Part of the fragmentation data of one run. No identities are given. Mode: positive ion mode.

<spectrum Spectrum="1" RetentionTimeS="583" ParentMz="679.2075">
<mz_values>337.103 338.105 339.105 365.133 366.137</mz_values>
<intensity_values>502 128 34 999 296</intensity_values>
</spectrum>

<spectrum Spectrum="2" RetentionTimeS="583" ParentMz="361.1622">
<mz_values>105.032 107.965 111.042 122.039 158.965 163.037 163.073 164.077 244.839 301.122</mz_values>
<intensity_values>331 52 40 32 32 35 999 134 35 39</intensity_values>
</spectrum>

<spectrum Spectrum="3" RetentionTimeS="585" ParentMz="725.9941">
<mz_values>115.110 117.089 173.150 231.193 269.715 298.740 337.102 338.106 365.131 381.110 385.810 714.038 715.039 717.008 722.552 723.052 723.549 724.051</mz_values>
<intensity_values>140 142 185 74 154 71 128 83 97 81 71 76 116 128 681 999 738 439</intensity_values>
</spectrum>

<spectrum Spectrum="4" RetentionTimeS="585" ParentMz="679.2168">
<mz_values>259.183 337.049 337.102 338.104 340.107 362.892 365.134 366.138 367.138 368.148</mz_values>
<intensity_values>32 32 570 172 33 31 999 337 41 40</intensity_values>
</spectrum>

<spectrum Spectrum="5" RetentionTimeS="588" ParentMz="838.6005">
<mz_values>115.114 117.089 156.026 173.150 217.137 221.157 231.193 233.175 242.920 309.275 324.294 389.776 399.917 422.836 473.854 668.851 736.526 835.562</mz_values>
<intensity_values>999 470 451 745 431 470 529 451 470 568 411 451 490 411 451 529 451 411</intensity_values>
</spectrum>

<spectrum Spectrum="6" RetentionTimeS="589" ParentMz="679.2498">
<mz_values>175.128 337.103 338.105 365.134 366.139 367.140</mz_values>
<intensity_values>32 605 107 999 195 45</intensity_values>
</spectrum>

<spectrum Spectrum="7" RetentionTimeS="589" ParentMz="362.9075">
<mz_values>91.050 105.033 106.038 107.963 138.064 150.057 158.961 163.073 164.076 226.948 243.101</mz_values>
<intensity_values>73 539 84 77 102 73 84 999 321 150 157</intensity_values>
</spectrum>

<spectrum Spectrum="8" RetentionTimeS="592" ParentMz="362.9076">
<mz_values>105.031 106.035 143.177 158.963 163.073 164.075 171.150 190.905 226.948 227.948 243.097 324.835 328.274 344.172 361.184 361.320</mz_values>
<intensity_values>430 172 110 96 999 425 96 91 488 96 120 115 105 91 91 129</intensity_values>
</spectrum>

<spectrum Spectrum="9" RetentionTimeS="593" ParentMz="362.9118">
<mz_values>105.031 106.039 107.964 151.065 158.960 163.074 164.077 189.045 225.018 226.948 238.909 277.912 296.863 343.154 344.150</mz_values>
<intensity_values>305 312 146 134 121 999 604 121 121 516 127 140 216 223 204</intensity_values>
</spectrum>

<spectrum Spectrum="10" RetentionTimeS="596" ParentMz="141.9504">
<mz_values>97.950 97.966 99.938 100.953 101.950 108.959 110.952 112.084 113.960 115.961 116.970 117.979 118.967 124.961 125.982 126.969 130.038 133.974</mz_values>
<intensity_values>264 924 223 322 421 999 206 760 421 784 570 198 570 363 363 628 190 355</intensity_values>
</spectrum>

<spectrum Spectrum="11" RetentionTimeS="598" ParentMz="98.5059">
<mz_values>90.006 92.010</mz_values>
<intensity_values>999 999</intensity_values>
</spectrum>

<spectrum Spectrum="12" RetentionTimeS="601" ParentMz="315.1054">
<mz_values>96.002 105.031 106.902 117.930 149.057 150.061 151.069 161.017 174.892 176.021 177.086 227.011 237.224 243.863 252.887 253.874 268.906 313.154</mz_values>
<intensity_values>69 447 57 66 999 137 83 69 78 78 51 89 75 60 72 63 63 54</intensity_values>
</spectrum>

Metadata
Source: Homo sapiens
Instrument: maXis
Study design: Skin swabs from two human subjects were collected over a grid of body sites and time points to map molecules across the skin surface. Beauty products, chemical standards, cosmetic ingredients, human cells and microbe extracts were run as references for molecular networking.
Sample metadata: material: skin swab
Title: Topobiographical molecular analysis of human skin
